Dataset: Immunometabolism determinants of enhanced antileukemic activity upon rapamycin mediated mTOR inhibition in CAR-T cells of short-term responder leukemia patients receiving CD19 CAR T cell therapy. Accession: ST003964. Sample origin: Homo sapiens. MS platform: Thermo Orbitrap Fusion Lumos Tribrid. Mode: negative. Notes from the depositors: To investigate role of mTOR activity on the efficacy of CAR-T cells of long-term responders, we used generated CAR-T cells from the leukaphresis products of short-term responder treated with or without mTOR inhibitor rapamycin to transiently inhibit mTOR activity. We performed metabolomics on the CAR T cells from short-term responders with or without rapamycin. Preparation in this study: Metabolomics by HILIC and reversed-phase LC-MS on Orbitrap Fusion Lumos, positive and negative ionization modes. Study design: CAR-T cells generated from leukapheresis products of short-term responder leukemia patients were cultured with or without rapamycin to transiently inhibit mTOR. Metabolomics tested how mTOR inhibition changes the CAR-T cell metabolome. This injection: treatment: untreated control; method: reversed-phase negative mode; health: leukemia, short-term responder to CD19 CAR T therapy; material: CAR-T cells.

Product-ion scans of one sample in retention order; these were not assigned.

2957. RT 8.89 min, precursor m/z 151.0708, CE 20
151.070 19
132.941 3
106.077 77
88.067 100
86.051 4
69.002 3
64.018 3
61.949 2
53.050 3

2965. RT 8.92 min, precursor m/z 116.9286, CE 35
116.928 30
99.925 100
73.029 7

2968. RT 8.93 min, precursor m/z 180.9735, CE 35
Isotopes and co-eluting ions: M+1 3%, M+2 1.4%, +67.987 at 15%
136.983 10
92.993 100
92.920 33
90.904 4
49.004 16
44.998 84

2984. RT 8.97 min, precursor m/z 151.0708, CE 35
106.077 55
88.067 100
86.051 45
61.077 4

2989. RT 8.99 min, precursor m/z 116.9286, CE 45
116.928 6
99.925 100

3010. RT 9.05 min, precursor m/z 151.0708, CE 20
151.071 17
106.077 78
88.067 100
86.051 4

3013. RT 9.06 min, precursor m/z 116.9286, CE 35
116.928 31
99.925 100
73.029 7
59.014 2

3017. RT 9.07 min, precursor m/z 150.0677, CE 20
150.067 20
132.056 2
106.077 25
105.074 76
88.067 33
87.063 100
85.048 4

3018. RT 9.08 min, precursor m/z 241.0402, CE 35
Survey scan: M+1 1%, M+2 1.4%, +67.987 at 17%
197.050 36
195.973 10
173.052 100
150.980 4
150.915 5
146.070 38
135.897 11
106.077 26
104.062 8
90.904 8

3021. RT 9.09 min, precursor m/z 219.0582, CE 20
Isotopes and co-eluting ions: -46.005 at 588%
191.050 4
173.052 100
151.070 54
146.070 3
106.077 12
88.067 11

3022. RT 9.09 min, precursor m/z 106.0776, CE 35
106.077 100
88.067 32
86.051 51
41.014 30

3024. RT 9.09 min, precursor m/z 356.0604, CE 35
356.060 2
280.020 28
267.081 4
235.027 11
223.000 8
205.997 100
203.981 24
161.004 3
158.988 3
104.061 3
